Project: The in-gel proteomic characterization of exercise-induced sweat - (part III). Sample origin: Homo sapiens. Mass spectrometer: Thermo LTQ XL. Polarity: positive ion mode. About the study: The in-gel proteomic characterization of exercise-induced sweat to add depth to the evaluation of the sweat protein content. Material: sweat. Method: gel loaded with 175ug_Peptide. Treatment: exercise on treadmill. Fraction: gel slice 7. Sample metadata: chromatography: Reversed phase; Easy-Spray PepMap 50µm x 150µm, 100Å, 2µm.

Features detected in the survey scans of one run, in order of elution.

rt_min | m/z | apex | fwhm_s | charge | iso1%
45.70 | 1265.738 | 4.1e4 | 91 | 1 | 74
45.70 | 1105.222 | 4.0e4 | 53 | 3 | 139
45.70 | 745.326 | 4.0e4 | 53 | - | -
45.70 | 383.302 | 4.0e4 | 100 | - | -
45.70 | 899.572 | 3.8e4 | 44 | - | -
45.70 | 848.402 | 3.8e4 | 91 | - | -
45.70 | 1337.723 | 3.7e4 | 72 | - | -
45.70 | 1102.076 | 3.7e4 | 44 | - | -
45.70 | 1072.215 | 3.6e4 | 72 | 3 | 124
45.70 | 1176.602 | 3.6e4 | 100 | - | -
45.70 | 405.177 | 3.6e4 | 44 | - | -
45.70 | 1053.875 | 3.4e4 | 91 | - | -
45.70 | 1138.093 | 3.4e4 | 63 | - | -
45.70 | 530.235 | 3.3e4 | 81 | - | -
45.70 | 1135.840 | 3.2e4 | 44 | - | -
45.70 | 930.486 | 3.2e4 | 72 | - | -
45.70 | 534.231 | 3.2e4 | 72 | - | -
45.70 | 1156.087 | 3.1e4 | 62 | - | -
45.70 | 1219.948 | 3.1e4 | 156 | 3 | 291
45.70 | 1007.480 | 3.1e4 | 53 | - | -
45.70 | 1395.727 | 3.0e4 | 26 | 2 | 135
45.70 | 1548.730 | 3.0e4 | 138 | 1 | 96
45.70 | 375.203 | 3.0e4 | 138 | - | -
45.70 | 381.152 | 2.9e4 | 137 | - | -
45.70 | 1275.679 | 2.9e4 | 81 | - | -
45.70 | 860.427 | 2.9e4 | 165 | - | -
45.70 | 1170.598 | 2.9e4 | 119 | - | -
45.70 | 644.279 | 2.8e4 | 81 | - | -
45.70 | 394.136 | 2.7e4 | 72 | - | -
45.70 | 752.503 | 2.7e4 | 223 | - | -
45.70 | 414.198 | 2.7e4 | 100 | - | -
45.84 | 1109.780 | 2.4e5 | 44 | 1 | 44
45.84 | 1109.378 | 1.7e5 | 34 | - | -
45.84 | 1035.560 | 1.6e5 | 34 | 2 | 181
45.84 | 560.785 | 1.3e5 | 82 | 2 | 65
45.84 | 1251.341 | 1.1e5 | 34 | - | -
45.84 | 924.650 | 1.0e5 | 44 | 3 | 127
45.84 | 1110.231 | 9.5e4 | 34 | - | -
45.84 | 1035.310 | 8.7e4 | 34 | - | -
45.84 | 1117.180 | 8.1e4 | 53 | 1 | 57
45.84 | 1138.567 | 6.5e4 | 44 | 3 | 113
45.84 | 1437.747 | 6.4e4 | 62 | 2 | 144
45.84 | 1289.035 | 6.2e4 | 34 | - | -
45.84 | 412.146 | 5.6e4 | 91 | - | -
45.84 | 1250.675 | 5.1e4 | 34 | - | -
45.84 | 429.173 | 4.8e4 | 91 | - | -
45.84 | 861.411 | 4.5e4 | 91 | - | -
45.84 | 609.263 | 4.2e4 | 44 | - | -
45.84 | 990.611 | 3.9e4 | 44 | - | -
45.84 | 1166.862 | 3.9e4 | 34 | 2 | 178
45.84 | 372.152 | 3.8e4 | 44 | - | -
45.84 | 1038.307 | 3.6e4 | 91 | - | -
45.84 | 1194.611 | 3.6e4 | 53 | - | -
45.84 | 1565.845 | 3.4e4 | 63 | - | -
45.84 | 1389.221 | 3.4e4 | 119 | - | -
45.84 | 379.712 | 3.2e4 | 81 | - | -
45.84 | 1113.829 | 3.2e4 | 53 | - | -
45.84 | 576.241 | 3.1e4 | 90 | - | -
45.84 | 786.487 | 2.8e4 | 128 | - | -
45.84 | 761.358 | 2.8e4 | 82 | - | -
45.84 | 1175.864 | 2.7e4 | 35 | - | -
45.84 | 1031.555 | 2.5e4 | 137 | 2 | 195
45.84 | 1127.833 | 2.2e4 | 106 | - | -
45.84 | 543.241 | 2.2e4 | 82 | - | -
45.84 | 1064.564 | 2.2e4 | 119 | - | -
45.84 | 741.390 | 1.9e4 | 35 | - | -
45.84 | 413.167 | 1.9e4 | 175 | - | -
45.84 | 1149.590 | 1.8e4 | 53 | - | -
45.84 | 705.284 | 1.8e4 | 53 | - | -
45.84 | 589.228 | 1.6e4 | 82 | - | -
45.98 | 1118.582 | 1.1e5 | 176 | 1 | 28
45.98 | 1118.782 | 1.0e5 | 90 | - | -
45.98 | 1118.382 | 9.5e4 | 72 | - | -
45.98 | 1135.086 | 3.1e4 | 146 | - | -
45.98 | 1039.809 | 2.9e4 | 53 | - | -
45.98 | 1092.573 | 2.6e4 | 194 | - | -
45.98 | 849.531 | 1.9e4 | 175 | - | -
45.98 | 541.189 | 1.7e4 | 82 | - | -
46.14 | 454.241 | 1.9e4 | 82 | - | -
46.14 | 561.788 | 1.6e4 | 119 | - | -
46.29 | 1114.079 | 2.1e4 | 90 | - | -
46.29 | 662.366 | 1.9e4 | 119 | - | -
46.29 | 1146.593 | 1.6e4 | 122 | - | -
46.45 | 1116.982 | 8.6e4 | 165 | - | -
46.45 | 1118.981 | 7.6e4 | 83 | - | -
46.45 | 1144.349 | 5.6e4 | 82 | - | -
46.45 | 1127.328 | 3.2e4 | 47 | - | -
46.45 | 1395.972 | 3.2e4 | 138 | - | -
46.45 | 1031.054 | 2.6e4 | 65 | - | -
46.45 | 1150.597 | 2.2e4 | 75 | - | -
46.45 | 928.489 | 2.2e4 | 56 | - | -
46.45 | 1114.333 | 1.9e4 | 75 | - | -
46.45 | 964.530 | 1.7e4 | 47 | - | -
46.60 | 1221.284 | 3.2e4 | 91 | - | -
46.77 | 359.171 | 2.7e4 | 75 | - | -
46.77 | 1172.368 | 2.6e4 | 156 | - | -
46.77 | 1282.175 | 2.2e4 | 56 | - | -
46.77 | 1224.641 | 2.1e4 | 75 | 1 | 71
46.92 | 442.229 | 1.9e4 | 140 | - | -
46.92 | 1102.326 | 1.8e4 | 122 | - | -
